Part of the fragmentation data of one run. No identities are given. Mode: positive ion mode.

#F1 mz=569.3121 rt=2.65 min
ProductMz: 211.1217,260.8973,266.8870,283.2172,300.1918,303.0309,310.1760,360.9114,371.9997,390.6885,391.1142,406.8264,450.9075,452.2718,469.0310,479.8353,495.9459,506.8519,511.3689,549.8027,569.3141
Int.: 0.05,0.06,0.03,0.03,0.05,0.04,0.05,0.07,0.04,0.05,0.09,0.03,0.04,0.05,0.06,0.03,0.08,0.04,0.05,0.06,1.00

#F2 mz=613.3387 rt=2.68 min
ProductMz: 83.0202,132.9870,145.0533,233.0442,328.8299,338.9350,353.0010,359.9273,365.1589,370.8592,378.9324,382.9000,383.9999,394.1037,435.1286,488.8334,497.7114,504.9255,534.7501,537.8267,610.8439,613.3387
Int.: 0.06,0.04,0.07,0.03,0.06,0.10,0.04,0.05,0.05,0.03,0.05,0.05,0.05,0.07,0.05,0.05,0.04,0.05,0.07,0.05,0.10,1.00

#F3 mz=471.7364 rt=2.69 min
ProductMz: 80.9480,86.0971,87.1021,110.0714,132.1028,133.1071,229.1005,279.1184,296.1517,300.9390,306.1150,308.9928,325.1437,341.1629,370.9083,402.2894,410.1136,426.9678,428.9026,435.1811,446.9762,448.0036,450.6996,453.3477,460.2198,468.9307
Int.: 0.22,0.28,0.16,0.26,1.00,0.22,0.24,0.13,0.29,0.26,0.29,0.18,0.26,0.20,0.13,0.15,0.36,0.18,0.26,0.22,0.24,0.24,0.29,0.12,0.21,0.15

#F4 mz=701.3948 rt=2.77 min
ProductMz: 80.9480,239.0638,320.8860,326.2309,354.8563,391.9090,446.6708,502.7269,506.2423,534.9920,539.2736,541.5924,566.9553,568.3641,582.0831,594.8239,622.8829,638.0285,639.1462,641.9940,643.9297,644.0112,644.8847,645.0134,645.3681,645.5311,655.8663,701.3907
Int.: 0.03,0.02,0.03,0.03,0.03,0.04,0.03,0.02,0.03,0.03,0.03,0.02,0.03,0.02,0.02,0.03,0.02,0.03,0.03,0.03,0.04,1.00,0.02,0.17,0.03,0.03,0.03,0.40

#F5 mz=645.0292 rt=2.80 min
ProductMz: 188.1008,288.9349,317.2018,341.0839,386.7754,416.7821,446.7979,458.9023,464.8655,498.6636,508.8875,536.8993,549.0146,555.0095,558.8494,559.9332,602.9446,624.3551,643.3572,645.0225
Int.: 1.00,0.70,0.50,0.42,0.76,0.92,0.50,0.78,0.46,0.40,0.68,0.34,0.78,0.82,0.56,0.34,0.76,0.36,0.52,1.00

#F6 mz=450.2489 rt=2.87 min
ProductMz: 80.9505,135.0078,242.9141,272.1678,273.0866,273.2112,275.1244,284.0145,308.9264,310.0771,317.0574,324.9841,327.0405,336.8909,360.7721,389.9854,391.1104,403.9448,411.0290,428.1334,428.8504,429.9639,439.2567,447.2305,448.2895,450.2475
Int.: 0.11,0.06,0.12,0.05,0.08,0.07,0.10,0.08,0.09,0.06,0.04,0.08,0.06,0.12,0.05,0.09,0.07,0.08,0.04,0.10,0.08,0.07,0.07,0.09,0.06,1.00

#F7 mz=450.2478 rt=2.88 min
ProductMz: 89.0586,115.9568,263.1498,275.1579,291.0433,292.9128,292.9679,303.0486,319.2328,339.0157,346.1585,351.2010,364.2295,366.4326,369.0529,402.9049,403.0073,410.8579,412.0707,417.1298,448.1972,450.2439
Int.: 0.13,0.06,0.08,0.05,0.05,0.09,0.08,0.11,0.08,0.08,0.07,0.05,0.07,0.07,0.05,0.11,0.10,0.06,0.04,0.05,0.08,1.00

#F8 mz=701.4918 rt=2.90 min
ProductMz: 83.0210,120.0814,162.9975,201.0487,244.8980,253.1045,351.1070,359.9454,416.7991,423.0163,432.8901,457.7392,507.0171,508.9407,583.7405,584.1540,603.3245,607.1812,643.9016,644.0093,644.1311,645.0131,645.9786,656.7070,687.0129,701.4909
Int.: 0.05,0.04,0.04,0.04,0.05,0.03,0.07,0.04,0.04,0.06,0.02,0.05,0.05,0.04,0.03,0.04,0.04,0.03,0.03,1.00,0.03,0.06,0.03,0.02,0.03,0.52

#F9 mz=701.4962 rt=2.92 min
ProductMz: 83.0172,322.9845,345.9311,346.9008,376.9029,398.7287,492.9048,523.4155,561.8481,576.7720,584.7623,614.7527,643.9346,643.9656,644.0104,645.0110,653.9128,656.6705,658.4081,672.9077,701.4950
Int.: 0.06,0.07,0.09,0.06,0.04,0.06,0.04,0.11,0.04,0.08,0.07,0.06,0.05,0.08,1.00,0.21,0.09,0.05,0.06,0.05,0.43

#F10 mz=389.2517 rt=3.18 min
ProductMz: 195.0921,218.9765,220.9638,226.8511,231.0289,242.0382,267.0046,269.0431,305.9605,334.1508,345.9818,389.2501
Int.: 0.11,0.08,0.09,0.06,0.11,0.09,0.08,0.10,0.11,0.08,0.06,1.00

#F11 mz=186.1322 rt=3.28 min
ProductMz: 75.0261,95.0169,99.0629,127.0934,128.9527,144.9950,145.1073,161.9820,162.9997,163.1157,164.1139,181.1280,181.9464,182.1260,186.1318
Int.: 0.17,0.09,0.08,0.21,0.07,0.12,0.52,0.09,0.04,1.00,0.10,0.30,0.11,0.07,0.17

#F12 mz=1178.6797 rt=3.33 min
ProductMz: 126.0556,144.0632,161.0932,167.0338,171.0776,186.0749,197.0440,204.0856,215.0532,217.0820,274.0940,288.1126,292.1021,366.1421,657.2510,1016.5551,1097.5922,1121.8022,1142.0797,1142.3976,1170.0520,1174.5853,1176.5442,1178.6841
Int.: 0.12,0.09,0.15,0.09,0.09,0.30,0.14,0.55,0.10,0.16,1.00,0.12,0.54,0.25,0.12,0.10,0.11,0.09,0.09,0.09,0.08,0.08,0.12,0.16

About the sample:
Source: Homo sapiens
Mass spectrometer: maXis
Study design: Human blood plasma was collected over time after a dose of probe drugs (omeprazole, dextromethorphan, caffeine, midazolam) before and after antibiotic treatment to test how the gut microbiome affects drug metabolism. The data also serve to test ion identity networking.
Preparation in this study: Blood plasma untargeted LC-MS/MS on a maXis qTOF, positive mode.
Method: LC-MS/MS positive mode maXis
Material: blood plasma
Clinical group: before antibiotics
Time: 360 min after dosing
Treatment: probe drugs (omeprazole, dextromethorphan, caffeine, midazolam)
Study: INN - Drug Metabolism Blood
Tags: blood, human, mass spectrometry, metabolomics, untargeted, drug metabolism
